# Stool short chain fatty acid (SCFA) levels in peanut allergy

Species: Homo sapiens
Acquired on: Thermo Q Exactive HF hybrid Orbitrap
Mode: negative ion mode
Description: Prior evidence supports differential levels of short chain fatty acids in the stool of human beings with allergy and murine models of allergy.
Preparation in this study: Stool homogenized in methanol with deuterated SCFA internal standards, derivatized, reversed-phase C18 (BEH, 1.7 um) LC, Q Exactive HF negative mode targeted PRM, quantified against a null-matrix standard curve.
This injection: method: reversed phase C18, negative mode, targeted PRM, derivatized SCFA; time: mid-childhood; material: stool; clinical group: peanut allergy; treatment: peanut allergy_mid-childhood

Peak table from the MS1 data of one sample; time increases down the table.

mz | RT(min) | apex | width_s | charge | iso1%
216.8536 | 9.77 | 5.2e3 | 7 | - | -
222.9836 | 9.77 | 4.9e3 | 7 | - | -
285.0481 | 9.78 | 8.4e3 | 3 | - | -
445.8322 | 9.78 | 4.8e3 | 5 | - | -
280.9386 | 9.78 | 5.3e3 | 14 | - | -
174.9965 | 9.80 | 2.0e4 | 10 | - | -
180.9307 | 9.80 | 5.6e3 | 2 | - | -
355.8937 | 9.80 | 5.0e3 | 15 | - | -
311.8524 | 9.80 | 4.7e3 | 13 | - | -
235.9902 | 9.80 | 1.2e4 | 9 | - | -
199.8990 | 9.80 | 5.7e3 | 3 | - | -
420.8603 | 9.80 | 5.3e3 | 14 | - | -
181.0158 | 9.81 | 9.8e3 | 10 | - | -
243.0107 | 9.81 | 5.6e3 | 21 | - | -
190.8880 | 9.81 | 5.5e3 | 26 | - | -
194.9664 | 9.81 | 4.6e3 | 7 | - | -
185.0063 | 9.81 | 5.5e3 | 14 | - | -
466.8748 | 9.81 | 4.8e3 | 8 | - | -
339.9117 | 9.82 | 7.2e3 | 8 | - | -
242.8750 | 9.83 | 8.6e3 | 7 | - | -
340.2038 | 9.83 | 5.3e3 | 4 | - | -
435.8948 | 9.83 | 4.9e3 | 16 | - | -
390.1680 | 9.83 | 1.4e4 | 3 | - | -
199.8991 | 9.83 | 7.3e3 | 2 | - | -
317.8927 | 9.83 | 5.4e3 | 9 | - | -
439.2824 | 9.84 | 5.3e3 | 2 | - | -
272.9546 | 9.85 | 5.6e3 | 16 | - | -
191.9305 | 9.86 | 5.8e3 | 8 | - | -
404.9828 | 9.86 | 4.8e3 | 2 | - | -
162.9818 | 9.86 | 4.6e3 | 4 | - | -
482.9992 | 9.87 | 7.8e3 | 3 | - | -
212.0199 | 9.87 | 6.3e3 | 45 | - | -
456.8797 | 9.87 | 5.0e3 | 7 | - | -
308.0626 | 9.87 | 3.0e4 | 3 | 1 | 21
271.0863 | 9.87 | 1.4e4 | 4 | - | -
288.9149 | 9.87 | 4.8e3 | 7 | - | -
366.9796 | 9.87 | 3.0e4 | 3 | 1 | 18
384.0821 | 9.87 | 7.5e3 | 4 | - | -
367.9880 | 9.87 | 6.3e3 | 2 | - | -
416.8475 | 9.87 | 5.8e3 | 25 | - | -
406.0640 | 9.87 | 5.7e3 | 1 | - | -
415.8674 | 9.88 | 5.9e3 | 13 | - | -
466.8747 | 9.88 | 5.2e3 | 9 | - | -
352.0131 | 9.88 | 5.0e3 | 2 | - | -
307.0689 | 9.88 | 1.5e4 | 3 | - | -
339.9117 | 9.88 | 9.4e3 | 5 | - | -
196.9464 | 9.88 | 6.9e3 | 7 | - | -
159.1020 | 9.88 | 5.7e3 | 67 | - | -
350.0151 | 9.88 | 5.6e3 | 2 | - | -
415.0117 | 9.88 | 5.3e3 | 2 | - | -
316.0943 | 9.89 | 5.9e3 | 4 | - | -
354.8967 | 9.89 | 4.7e3 | 5 | - | -
348.8598 | 9.89 | 6.6e3 | 3 | - | -
355.8558 | 9.89 | 5.0e3 | 13 | - | -
441.8934 | 9.89 | 4.9e3 | 9 | - | -
344.9796 | 9.90 | 6.6e3 | 8 | - | -
284.9323 | 9.90 | 5.3e3 | 11 | - | -
166.0139 | 9.90 | 4.8e3 | 1 | - | -
394.1757 | 9.90 | 4.6e3 | 1 | - | -
439.2823 | 9.91 | 7.4e3 | 2 | - | -
431.2294 | 9.92 | 7.8e3 | 3 | - | -
339.9118 | 9.92 | 6.8e3 | 2 | - | -
182.8961 | 9.92 | 4.6e3 | 10 | - | -
295.8822 | 9.93 | 5.3e3 | 18 | - | -
226.0292 | 9.93 | 1.7e4 | 3 | - | -
364.8785 | 9.94 | 5.5e3 | 21 | - | -
308.1257 | 9.94 | 8.5e3 | 2 | - | -
241.1447 | 9.94 | 5.4e3 | 7 | - | -
164.8966 | 9.95 | 5.0e3 | 5 | - | -
312.8591 | 9.95 | 4.6e3 | 2 | - | -
323.9009 | 9.95 | 5.7e3 | 8 | - | -
247.9627 | 9.95 | 5.5e3 | 32 | - | -
248.8873 | 9.95 | 4.9e3 | 8 | - | -
235.9904 | 9.96 | 1.2e4 | 5 | - | -
181.0157 | 9.96 | 9.6e3 | 5 | - | -
339.9108 | 9.96 | 7.5e3 | 6 | - | -
337.1797 | 9.96 | 5.2e3 | 5 | - | -
191.9307 | 9.96 | 4.6e3 | 8 | - | -
391.1268 | 9.97 | 2.9e4 | 3 | 1 | 21
331.0802 | 9.97 | 1.4e4 | 3 | - | -
209.8336 | 9.97 | 5.8e3 | 14 | - | -
227.9668 | 9.97 | 5.7e3 | 54 | - | -
364.1078 | 9.97 | 2.0e4 | 3 | 1 | 20
174.9965 | 9.97 | 1.9e4 | 5 | - | -
459.2397 | 9.97 | 7.4e3 | 2 | - | -
396.1184 | 9.97 | 7.4e3 | 3 | - | -
156.8947 | 9.97 | 5.9e3 | 6 | - | -
300.9196 | 9.97 | 5.4e3 | 13 | - | -
433.8374 | 9.97 | 4.8e3 | 5 | - | -
456.8796 | 9.97 | 4.7e3 | 4 | - | -
251.1266 | 9.98 | 1.2e4 | 3 | - | -
399.0013 | 9.98 | 6.5e3 | 3 | - | -
247.8867 | 9.99 | 4.7e3 | 3 | - | -
214.8920 | 9.99 | 4.7e3 | 13 | - | -
222.8859 | 10.00 | 6.2e3 | 24 | - | -
411.8554 | 10.00 | 5.5e3 | 18 | - | -
358.8616 | 10.00 | 4.6e3 | 7 | - | -
336.1763 | 10.00 | 2.6e4 | 5 | - | -
441.1537 | 10.00 | 6.5e3 | 3 | - | -
174.9142 | 10.01 | 1.9e4 | 6 | - | -
